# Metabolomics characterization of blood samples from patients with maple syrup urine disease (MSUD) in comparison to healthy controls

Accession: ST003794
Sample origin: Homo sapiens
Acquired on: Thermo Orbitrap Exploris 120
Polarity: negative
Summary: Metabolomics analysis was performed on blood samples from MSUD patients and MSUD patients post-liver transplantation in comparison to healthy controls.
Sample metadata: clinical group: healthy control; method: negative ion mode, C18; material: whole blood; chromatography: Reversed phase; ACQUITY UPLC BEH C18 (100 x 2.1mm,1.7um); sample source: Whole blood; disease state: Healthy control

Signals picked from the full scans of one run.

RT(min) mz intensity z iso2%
2.86 465.3246 5.2e4 - -
2.87 165.0409 6.8e5 - -
2.87 411.3844 2.8e5 1 -
2.87 91.0220 1.2e5 - -
2.87 297.0473 9.2e4 - -
2.87 171.0299 7.4e4 - -
2.87 782.4979 6.8e4 - -
2.87 863.5851 5.6e4 - -
2.87 759.5007 5.2e4 - -
2.87 98.3951 1.0e5 - -
2.87 315.0754 8.3e4 - -
2.87 325.3113 1.6e5 - -
2.87 745.4858 1.1e5 - -
2.87 908.5634 8.3e4 - -
2.87 166.0405 8.1e4 - -
2.87 636.3884 7.4e4 - -
2.88 519.3481 5.3e5 1 -
2.88 415.3218 4.1e5 1 -
2.88 223.0283 3.2e5 - -
2.88 843.5854 2.1e5 - -
2.88 561.3798 1.4e5 - -
2.88 509.3308 1.3e5 - -
2.88 732.4903 1.0e5 - -
2.88 923.5824 7.9e4 - -
2.88 854.5551 5.7e4 - -
2.88 98.5065 5.5e4 - -
2.88 185.1183 5.4e4 - -
2.88 313.0786 5.5e5 - -
2.88 314.0778 1.1e5 - -
2.88 79.0176 5.3e4 - -
2.89 240.0593 1.2e5 - -
2.89 562.3833 8.4e4 - -
2.89 423.3845 7.5e4 - -
2.89 713.4765 5.4e4 - -
2.89 187.0613 5.2e4 - -
2.89 491.3596 4.6e5 - -
2.89 595.5421 1.9e5 - -
2.89 558.4611 1.3e5 - -
2.89 917.5397 1.2e5 - -
2.89 295.2643 5.7e4 - -
2.90 748.5694 3.6e5 1 -
2.90 461.3267 1.1e5 1 -
2.90 816.5037 1.0e5 1 -
2.90 598.5168 7.0e4 - -
2.90 800.4717 6.6e4 - -
2.90 842.5548 5.2e5 1 12
2.90 772.5295 4.7e5 1 -
2.90 733.5503 2.5e5 1 -
2.90 698.4850 1.1e5 - -
2.90 918.6069 8.7e4 - -
2.90 814.5615 8.1e4 - -
2.90 920.6315 6.4e4 - -
2.90 68.0016 6.0e4 - -
2.91 731.4871 2.5e5 - -
2.91 687.4608 2.3e5 1 -
2.91 411.3481 5.6e4 - -
2.91 747.5660 6.9e5 - -
2.91 581.5267 8.0e4 - -
2.91 740.4883 7.5e4 - -
2.91 841.6442 5.7e4 - -
2.91 557.4576 2.3e5 - -
2.91 85.0590 7.4e4 - -
2.91 867.6595 7.4e4 - -
2.91 87.6166 5.4e4 - -
2.92 534.3567 2.0e5 1 -
2.92 450.3156 7.6e4 - -
2.92 917.5952 7.0e4 - -
2.92 112.9993 6.6e4 - -
2.93 747.5175 5.1e5 1 -
2.93 680.4510 2.1e5 1 -
2.93 84.9475 1.8e5 - -
2.93 777.5635 3.4e5 - -
2.93 741.5177 1.2e5 - -
2.93 791.5424 1.1e5 - -
2.93 846.5262 7.3e4 - -
2.94 840.5053 2.1e5 - -
2.94 666.4356 7.4e4 - -
2.95 475.3430 3.2e5 1 -
2.95 82.0569 2.7e5 - -
2.95 297.2800 3.6e5 1 -
2.95 146.9660 1.6e5 - -
2.95 820.5112 1.5e5 1 -
2.95 381.3739 1.2e5 - -
2.95 82.1684 1.1e5 - -
2.95 173.9548 5.9e4 - -
2.96 90.0593 3.1e5 - -
2.96 868.5348 1.5e5 - -
2.96 841.5082 9.8e4 - -
2.96 437.3638 6.0e4 - -
2.96 753.5660 7.1e4 - -
2.96 823.6164 7.0e4 - -
2.96 522.3224 5.5e4 - -
2.96 158.9391 6.9e5 - -
2.96 578.3831 7.4e4 - -
2.96 93.0615 5.6e4 - -
2.96 144.9235 5.4e4 - -
2.97 776.5608 6.8e5 - -
2.97 784.4771 7.7e4 1 -
2.97 801.5047 7.0e4 - -
2.97 323.2957 6.1e4 - -
